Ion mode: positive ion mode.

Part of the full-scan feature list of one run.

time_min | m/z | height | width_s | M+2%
8.22 | 354.284 | 8.7e3 | 39 | -
8.22 | 236.073 | 7.1e3 | 2 | -
8.22 | 351.290 | 5.2e3 | 2 | -
8.23 | 473.297 | 4.6e4 | 3 | 4
8.23 | 451.318 | 2.6e4 | 3 | -
8.23 | 383.203 | 1.3e4 | 25 | -
8.23 | 494.564 | 1.2e4 | 3 | -
8.25 | 807.567 | 6.4e3 | 11 | -
8.28 | 279.092 | 2.5e4 | 6 | -
8.28 | 473.263 | 9.3e3 | 7 | -
8.29 | 610.576 | 5.7e3 | 4 | -
8.29 | 336.325 | 1.4e4 | 3 | -
8.30 | 279.096 | 2.5e4 | 2 | -
8.30 | 568.429 | 5.7e3 | 4 | 26
8.31 | 149.082 | 5.8e3 | 47 | -
8.32 | 428.334 | 7.3e3 | 13 | -
8.36 | 425.214 | 1.2e4 | 64 | -
8.36 | 261.130 | 1.0e4 | 15 | -
8.37 | 341.304 | 1.5e4 | 3 | -
8.37 | 312.090 | 6.2e3 | 4 | 20
8.38 | 355.069 | 5.1e3 | 3 | -
8.39 | 633.149 | 1.0e4 | 2 | 38
8.39 | 371.101 | 5.4e3 | 3 | 25
8.39 | 229.141 | 1.0e4 | 26 | -
8.40 | 236.073 | 7.0e3 | 2 | -
8.41 | 217.104 | 1.0e4 | 48 | -
8.41 | 261.133 | 9.9e3 | 3 | -
8.43 | 522.596 | 1.3e4 | 3 | 8
8.43 | 299.137 | 8.8e3 | 3 | -
8.43 | 220.026 | 5.7e3 | 15 | -
8.44 | 220.023 | 5.5e3 | 8 | -
8.44 | 708.502 | 1.1e4 | 14 | -
8.44 | 406.268 | 7.0e3 | 10 | -
8.44 | 685.433 | 5.5e3 | 15 | -
8.45 | 776.583 | 5.8e3 | 3 | -
8.46 | 732.555 | 1.6e4 | 5 | -
8.46 | 663.452 | 8.6e3 | 15 | -
8.46 | 734.565 | 5.9e3 | 12 | -
8.47 | 737.513 | 5.8e3 | 3 | -
8.47 | 567.376 | 6.3e3 | 2 | -
8.48 | 688.534 | 2.0e4 | 4 | 11
8.48 | 693.489 | 9.1e3 | 4 | -
8.50 | 118.123 | 8.8e3 | 5 | -
8.50 | 644.507 | 2.1e4 | 4 | -
8.50 | 649.464 | 1.6e4 | 4 | 8
8.51 | 284.296 | 2.1e4 | 2 | -
8.51 | 366.378 | 8.4e3 | 1 | -
8.51 | 316.932 | 7.9e3 | 3 | -
8.51 | 280.095 | 5.3e3 | 4 | -
8.51 | 149.081 | 5.6e3 | 4 | -
8.52 | 561.411 | 3.6e4 | 4 | 5
8.52 | 605.437 | 3.2e4 | 4 | 6
8.52 | 600.481 | 2.4e4 | 3 | 7
8.52 | 556.456 | 2.0e4 | 4 | 6
8.52 | 236.070 | 7.1e3 | 24 | -
8.52 | 517.385 | 2.9e4 | 4 | 5
8.52 | 473.361 | 1.4e4 | 4 | -
8.52 | 540.461 | 8.9e3 | 4 | -
8.52 | 512.429 | 7.7e3 | 4 | -
8.53 | 229.142 | 1.1e4 | 5 | -
8.53 | 489.361 | 5.8e3 | 13 | -
8.54 | 229.139 | 1.1e4 | 32 | -
8.56 | 165.112 | 5.2e3 | 90 | -
8.58 | 247.167 | 5.9e3 | 25 | -
8.58 | 118.122 | 8.7e3 | 5 | -
8.59 | 413.470 | 3.0e4 | 3 | -
8.59 | 149.023 | 1.6e4 | 4 | -
8.59 | 429.239 | 1.0e4 | 3 | 10
8.64 | 401.336 | 7.4e3 | 3 | -
8.64 | 248.055 | 5.1e3 | 65 | -
8.65 | 550.628 | 8.8e3 | 5 | 10
8.65 | 401.341 | 6.7e3 | 3 | -
8.66 | 234.040 | 2.2e4 | 142 | -
8.66 | 301.077 | 5.7e3 | 10 | -
8.66 | 220.023 | 6.6e3 | 18 | -
8.66 | 481.285 | 5.2e3 | 3 | -
8.67 | 459.302 | 1.1e4 | 3 | -
8.69 | 236.070 | 6.4e3 | 2 | -
8.72 | 236.073 | 5.9e3 | 3 | -
8.72 | 220.026 | 6.1e3 | 2 | -
8.75 | 321.315 | 1.3e4 | 3 | -
8.82 | 236.070 | 5.1e3 | 8 | -
8.82 | 229.142 | 9.1e3 | 3 | -
8.82 | 220.026 | 6.3e3 | 3 | -
8.83 | 312.327 | 1.5e4 | 2 | -
8.86 | 441.298 | 1.1e4 | 8 | -
8.88 | 229.142 | 8.7e3 | 9 | -
8.89 | 220.026 | 6.0e3 | 2 | -
9.00 | 284.296 | 2.6e4 | 2 | -
9.00 | 280.097 | 1.0e4 | 2 | -
9.00 | 167.993 | 7.5e3 | 2 | -
9.00 | 310.308 | 6.2e3 | 1 | -
9.02 | 488.357 | 6.5e3 | 59 | -
9.02 | 149.082 | 5.6e3 | 115 | -
9.02 | 220.023 | 6.1e3 | 10 | -
9.03 | 229.139 | 8.1e3 | 9 | -
9.04 | 149.931 | 2.3e4 | 64 | -
9.15 | 229.142 | 7.9e3 | 5 | -
9.18 | 147.931 | 2.4e4 | 61 | -
9.19 | 532.380 | 6.3e3 | 2 | -
9.34 | 229.139 | 8.1e3 | 11 | -
9.35 | 185.114 | 6.5e3 | 11 | -
9.45 | 429.372 | 7.7e3 | 4 | -
9.50 | 209.202 | 2.4e4 | 2 | -
9.50 | 338.343 | 1.3e4 | 1 | -
9.50 | 312.329 | 1.2e4 | 2 | -
9.50 | 141.000 | 9.7e3 | 1 | -
9.50 | 167.994 | 9.1e3 | 1 | -
9.50 | 280.097 | 8.2e3 | 1 | -
9.50 | 310.313 | 8.0e3 | 2 | -
9.52 | 124.200 | 6.7e3 | 107 | -
9.52 | 581.364 | 6.0e3 | 54 | -
9.53 | 229.139 | 9.3e3 | 13 | -
9.55 | 531.405 | 6.1e4 | 3 | 9
9.63 | 229.142 | 8.6e3 | 3 | -
9.66 | 220.026 | 5.6e3 | 4 | -
9.67 | 236.070 | 5.5e3 | 5 | -
9.69 | 236.073 | 5.7e3 | 3 | -
9.79 | 236.070 | 5.1e3 | 6 | -
9.81 | 236.073 | 5.1e3 | 4 | -
9.84 | 229.142 | 8.5e3 | 3 | -
9.89 | 416.364 | 7.5e3 | 5 | -
9.92 | 220.026 | 5.6e3 | 3 | -
9.95 | 236.073 | 5.4e3 | 6 | -
10.00 | 304.303 | 4.5e4 | 2 | -
10.00 | 338.346 | 1.3e4 | 2 | -
10.00 | 312.327 | 1.3e4 | 3 | -
10.00 | 393.212 | 1.1e4 | 4 | -
10.00 | 310.310 | 8.8e3 | 3 | -
10.00 | 316.932 | 8.4e3 | 3 | -
10.00 | 167.993 | 7.2e3 | 2 | -
10.00 | 100.111 | 5.9e3 | 47 | -
10.00 | 318.930 | 5.4e3 | 2 | -
10.01 | 109.075 | 7.1e3 | 170 | -
10.01 | 236.070 | 6.2e3 | 4 | -
10.01 | 359.240 | 6.1e3 | 63 | -
10.07 | 123.091 | 1.6e4 | 145 | -
10.07 | 220.023 | 5.7e3 | 42 | -
10.08 | 229.139 | 9.8e3 | 17 | -
10.12 | 220.026 | 5.5e3 | 4 | -
10.13 | 229.142 | 1.0e4 | 4 | -
10.14 | 518.495 | 7.6e3 | 5 | -
10.14 | 558.486 | 1.4e4 | 4 | -
10.14 | 581.368 | 5.7e3 | 3 | -
10.18 | 782.570 | 5.6e3 | 2 | -
10.20 | 430.378 | 3.5e4 | 5 | 4
10.21 | 537.339 | 9.5e3 | 76 | -
10.22 | 234.040 | 1.7e4 | 18 | -
10.23 | 236.070 | 6.8e3 | 7 | -
10.29 | 236.073 | 5.6e3 | 4 | -
10.47 | 220.023 | 5.8e3 | 21 | -
10.50 | 369.354 | 5.3e4 | 2 | -
10.50 | 279.094 | 4.3e4 | 1 | -
10.50 | 218.923 | 1.1e4 | 2 | -
10.50 | 140.998 | 8.4e3 | 1 | -
10.50 | 393.216 | 8.1e3 | 2 | -
10.51 | 111.091 | 1.9e4 | 4 | -
10.51 | 150.102 | 9.7e3 | 8 | -
10.53 | 97.076 | 1.1e4 | 4 | -
10.56 | 102.128 | 2.9e4 | 6 | -
10.57 | 185.114 | 1.2e4 | 4 | -
10.58 | 147.103 | 3.8e4 | 2 | -
10.58 | 361.235 | 2.7e4 | 3 | -
10.58 | 106.059 | 2.7e4 | 1 | -
10.58 | 359.240 | 2.1e4 | 3 | -
10.58 | 149.931 | 1.5e4 | 2 | -
10.58 | 145.263 | 1.4e4 | 1 | -
10.58 | 229.139 | 1.4e4 | 3 | -
10.58 | 437.192 | 9.9e3 | 5 | -
10.58 | 326.875 | 9.4e3 | 3 | -
10.58 | 301.073 | 9.1e3 | 3 | -
10.58 | 441.297 | 8.6e3 | 2 | -
10.58 | 218.148 | 8.5e3 | 4 | -
10.58 | 425.213 | 8.4e3 | 2 | -
10.58 | 254.138 | 6.5e3 | 3 | -
10.58 | 625.391 | 4.6e4 | 2 | 7
10.58 | 158.963 | 4.0e4 | 3 | -
10.58 | 125.084 | 3.5e4 | 145 | -
10.58 | 118.121 | 2.9e4 | 6 | -
10.58 | 669.416 | 2.7e4 | 2 | -
10.58 | 166.106 | 1.9e4 | 6 | -
10.58 | 236.070 | 1.9e4 | 2 | -
10.58 | 713.444 | 1.3e4 | 2 | -
10.58 | 121.965 | 1.2e4 | 2 | -
10.58 | 138.102 | 1.2e4 | 141 | -
10.58 | 189.113 | 1.0e4 | 6 | -
10.58 | 447.901 | 9.8e3 | 2 | -
10.58 | 204.122 | 7.0e3 | 3 | -
10.58 | 488.358 | 5.9e3 | 5 | -
10.58 | 191.128 | 5.8e3 | 2 | -
10.59 | 165.113 | 4.6e4 | 2 | -
10.59 | 217.104 | 2.2e4 | 4 | -
10.59 | 148.086 | 1.6e4 | 3 | -
10.59 | 532.383 | 1.2e4 | 4 | -
10.59 | 576.411 | 1.1e4 | 3 | -
10.59 | 620.436 | 9.3e3 | 2 | -
10.59 | 207.123 | 6.8e3 | 2 | -
10.59 | 190.107 | 6.2e3 | 7 | -
10.59 | 305.155 | 5.3e4 | 2 | -
10.59 | 261.130 | 5.2e4 | 2 | -
10.59 | 828.552 | 3.0e4 | 2 | -
10.59 | 902.586 | 2.0e4 | 1 | -
10.59 | 309.089 | 1.6e4 | 2 | -
10.59 | 163.097 | 1.3e4 | 8 | -
10.59 | 918.540 | 1.1e4 | 2 | -
10.59 | 327.201 | 8.0e3 | 4 | -
10.59 | 213.112 | 6.0e3 | 2 | -
10.59 | 352.894 | 5.1e3 | 2 | -
10.60 | 832.583 | 5.7e4 | 2 | -
10.60 | 725.554 | 5.5e4 | 1 | -
10.60 | 836.604 | 5.5e4 | 2 | -
10.60 | 826.561 | 4.8e4 | 2 | -
10.60 | 766.571 | 4.2e4 | 2 | -
10.60 | 393.207 | 2.7e4 | 1 | -
10.60 | 912.521 | 2.3e4 | 1 | -
10.60 | 822.635 | 2.3e4 | 2 | -
10.60 | 437.236 | 2.2e4 | 1 | -
10.60 | 818.603 | 2.0e4 | 2 | -
10.60 | 860.608 | 1.8e4 | 2 | -
10.60 | 749.511 | 1.5e4 | 2 | -
10.60 | 837.609 | 1.5e4 | 3 | -
10.60 | 344.300 | 1.2e4 | 2 | -
10.60 | 862.616 | 7.0e3 | 2 | -
10.60 | 848.651 | 6.6e3 | 2 | -
10.60 | 729.580 | 6.4e3 | 2 | -
10.60 | 344.875 | 6.1e4 | 1 | -
10.60 | 772.610 | 5.6e4 | 2 | -
10.60 | 844.531 | 5.5e4 | 2 | -
10.60 | 779.556 | 5.3e4 | 1 | -
10.60 | 198.938 | 4.7e4 | 2 | -
10.60 | 474.833 | 4.2e4 | 1 | -
10.60 | 793.067 | 4.1e4 | 1 | -
10.60 | 723.489 | 3.8e4 | 3 | -
10.60 | 838.628 | 3.7e4 | 2 | -
10.60 | 273.917 | 3.6e4 | 2 | -
10.60 | 745.592 | 3.4e4 | 3 | -
10.60 | 494.810 | 2.9e4 | 1 | -
10.60 | 870.549 | 2.7e4 | 2 | -
10.60 | 405.793 | 2.2e4 | 2 | -
10.60 | 754.537 | 2.1e4 | 2 | -
10.60 | 385.902 | 2.0e4 | 1 | -
10.60 | 776.552 | 2.0e4 | 2 | -
10.60 | 750.534 | 1.9e4 | 2 | -
10.60 | 854.695 | 1.9e4 | 2 | -
10.60 | 257.939 | 1.8e4 | 1 | -
10.60 | 805.564 | 1.6e4 | 1 | -
10.60 | 830.562 | 1.5e4 | 2 | -
10.60 | 405.286 | 1.5e4 | 2 | -
10.60 | 218.911 | 1.4e4 | 2 | -
10.60 | 807.076 | 1.4e4 | 1 | -
10.60 | 331.841 | 1.3e4 | 2 | -
10.60 | 717.586 | 1.1e4 | 2 | -
10.60 | 401.282 | 1.1e4 | 2 | -
10.60 | 742.529 | 1.0e4 | 2 | -
10.60 | 731.595 | 9.8e3 | 3 | -
10.60 | 417.790 | 8.0e3 | 2 | -
10.60 | 399.977 | 7.9e3 | 1 | -
10.60 | 401.764 | 7.8e3 | 2 | -
10.60 | 383.756 | 7.1e3 | 2 | -
10.60 | 387.771 | 6.9e3 | 2 | -
10.60 | 884.601 | 6.4e3 | 1 | -
10.60 | 446.826 | 6.1e3 | 2 | -
10.61 | 752.559 | 5.8e4 | 2 | -
10.61 | 464.748 | 5.3e4 | 2 | -
10.61 | 747.596 | 5.1e4 | 2 | -
10.61 | 391.779 | 4.7e4 | 2 | -
10.61 | 232.927 | 4.4e4 | 2 | -
10.61 | 372.271 | 4.1e4 | 2 | -
10.61 | 603.533 | 3.9e4 | 3 | -
10.61 | 321.209 | 3.8e4 | 2 | -
10.61 | 184.072 | 3.7e4 | 2 | -
10.61 | 770.607 | 3.6e4 | 3 | -
10.61 | 800.644 | 3.6e4 | 1 | -
10.61 | 371.267 | 3.6e4 | 3 | -
10.61 | 386.760 | 3.5e4 | 2 | -
10.61 | 816.644 | 3.0e4 | 2 | -
10.61 | 605.548 | 2.9e4 | 3 | -
10.61 | 395.758 | 2.9e4 | 2 | -
10.61 | 477.758 | 2.8e4 | 2 | -
10.61 | 362.237 | 2.8e4 | 2 | -
10.61 | 100.956 | 2.7e4 | 3 | -
10.61 | 577.516 | 2.7e4 | 3 | -
10.61 | 425.784 | 2.6e4 | 2 | -
10.61 | 718.572 | 2.5e4 | 1 | -
10.61 | 319.194 | 2.4e4 | 2 | -
10.61 | 702.537 | 2.3e4 | 2 | -
10.61 | 730.580 | 2.2e4 | 2 | -
10.61 | 828.691 | 2.1e4 | 2 | -
10.61 | 404.789 | 2.1e4 | 2 | -
10.61 | 406.790 | 2.1e4 | 2 | -
10.61 | 732.585 | 2.0e4 | 2 | -
10.61 | 426.318 | 2.0e4 | 2 | -
10.61 | 852.681 | 1.7e4 | 2 | -
10.61 | 878.696 | 1.6e4 | 2 | -
10.61 | 778.552 | 1.5e4 | 1 | -
10.61 | 425.310 | 1.4e4 | 2 | -
10.61 | 398.763 | 1.4e4 | 2 | -
10.61 | 336.220 | 1.4e4 | 2 | -
10.61 | 720.586 | 1.3e4 | 1 | -
10.61 | 769.546 | 1.2e4 | 1 | -
10.61 | 456.759 | 1.2e4 | 1 | -
10.61 | 490.810 | 1.2e4 | 3 | -
10.61 | 529.724 | 1.1e4 | 2 | -
10.61 | 424.777 | 1.1e4 | 2 | -
10.61 | 700.522 | 1.1e4 | 2 | -
10.61 | 461.799 | 1.1e4 | 1 | -
10.61 | 199.947 | 1.0e4 | 1 | -
10.61 | 548.408 | 9.9e3 | 2 | -
10.61 | 346.260 | 9.8e3 | 2 | -
10.61 | 445.823 | 9.7e3 | 2 | -
10.61 | 385.278 | 9.6e3 | 2 | -
10.61 | 473.734 | 9.4e3 | 2 | -
10.61 | 575.503 | 7.8e3 | 3 | -
10.61 | 411.768 | 7.6e3 | 1 | -
10.61 | 856.708 | 7.6e3 | 2 | -
10.61 | 173.929 | 7.6e3 | 9 | -
10.61 | 830.694 | 7.4e3 | 2 | -
10.61 | 486.743 | 6.8e3 | 2 | -
10.61 | 381.740 | 6.8e3 | 3 | -
10.61 | 382.752 | 6.7e3 | 2 | -
10.61 | 419.805 | 6.7e3 | 2 | -
10.61 | 421.778 | 6.6e3 | 3 | -
10.61 | 803.679 | 6.4e3 | 1 | -
10.61 | 739.466 | 6.2e3 | 1 | -
10.61 | 611.540 | 6.2e3 | 2 | -
10.61 | 412.305 | 6.1e3 | 2 | -
10.61 | 738.526 | 6.0e3 | 1 | -
10.61 | 537.711 | 5.1e3 | 1 | -
10.61 | 230.889 | 5.8e4 | 2 | -
10.61 | 627.530 | 2.3e4 | 2 | -
10.61 | 275.888 | 2.0e4 | 8 | -
10.61 | 408.772 | 1.8e4 | 2 | -
10.61 | 299.889 | 1.3e4 | 3 | -
10.61 | 339.289 | 1.1e4 | 3 | -
10.61 | 378.747 | 1.1e4 | 1 | -
10.61 | 347.818 | 1.1e4 | 10 | -
10.61 | 403.756 | 9.9e3 | 2 | -
10.61 | 480.304 | 9.1e3 | 3 | -
10.61 | 463.259 | 8.9e3 | 2 | -
10.61 | 601.518 | 8.3e3 | 3 | -
10.61 | 599.500 | 8.2e3 | 3 | -
10.61 | 481.232 | 8.1e3 | 2 | -
10.61 | 370.754 | 7.8e3 | 3 | -
10.61 | 335.163 | 6.1e3 | 2 | -
10.61 | 925.515 | 5.2e3 | 3 | -
10.62 | 165.989 | 4.1e4 | 1 | -
10.62 | 219.896 | 2.1e4 | 2 | -
10.62 | 167.984 | 1.3e4 | 3 | -
10.62 | 472.736 | 1.1e4 | 2 | -
10.62 | 370.746 | 9.6e3 | 2 | -
10.62 | 265.900 | 8.6e3 | 6 | -
10.62 | 625.518 | 7.0e3 | 3 | -
10.62 | 96.961 | 5.8e4 | 7 | -
10.62 | 163.989 | 2.9e4 | 2 | -
10.62 | 124.956 | 1.8e4 | 4 | -
10.62 | 91.504 | 1.2e4 | 5 | -
10.62 | 303.884 | 9.6e3 | 7 | -
10.63 | 90.506 | 3.0e4 | 5 | -
10.63 | 117.958 | 6.7e3 | 6 | -
10.63 | 241.884 | 3.2e4 | 3 | -
10.63 | 225.911 | 3.0e4 | 3 | -
10.63 | 174.954 | 2.7e4 | 3 | -
10.63 | 369.351 | 2.1e4 | 4 | -
10.63 | 111.983 | 1.9e4 | 15 | -
10.63 | 115.962 | 1.9e4 | 6 | -
10.63 | 133.927 | 1.4e4 | 3 | -
10.63 | 186.954 | 1.2e4 | 6 | -
10.63 | 99.512 | 1.2e4 | 5 | -
10.63 | 238.943 | 1.1e4 | 3 | -
10.63 | 237.862 | 8.0e3 | 3 | -
10.63 | 149.082 | 7.5e3 | 6 | -
10.63 | 209.938 | 5.5e3 | 5 | -
10.64 | 142.976 | 5.4e4 | 9 | -
10.64 | 172.957 | 5.1e4 | 3 | -
10.64 | 131.928 | 3.3e4 | 3 | -
10.64 | 278.891 | 1.3e4 | 4 | -
10.64 | 68.993 | 1.3e4 | 18 | -
10.64 | 258.887 | 1.2e4 | 34 | -
10.64 | 126.969 | 1.2e4 | 3 | -
10.64 | 197.915 | 1.0e4 | 3 | -
10.64 | 165.112 | 9.8e3 | 5 | -
10.64 | 156.986 | 8.5e3 | 6 | -
10.64 | 231.141 | 7.9e3 | 3 | -
10.64 | 201.974 | 6.1e3 | 3 | -
10.64 | 280.887 | 5.5e3 | 3 | -
10.64 | 245.914 | 5.3e3 | 2 | -
10.64 | 169.977 | 3.3e4 | 25 | -
10.64 | 184.002 | 2.0e4 | 10 | -
10.64 | 125.083 | 1.4e4 | 6 | -
10.64 | 272.933 | 8.9e3 | 3 | -
10.64 | 231.907 | 7.5e3 | 2 | -
10.64 | 261.888 | 6.8e3 | 5 | -
10.64 | 101.949 | 6.1e3 | 8 | -
10.64 | 243.919 | 6.0e3 | 4 | -
10.65 | 118.064 | 1.5e4 | 11 | -
10.65 | 61.008 | 1.1e4 | 8 | -
10.65 | 98.512 | 8.4e3 | 21 | -
10.65 | 279.092 | 7.7e3 | 61 | -
10.65 | 127.966 | 7.5e3 | 4 | -
10.66 | 81.520 | 3.6e4 | 8 | -
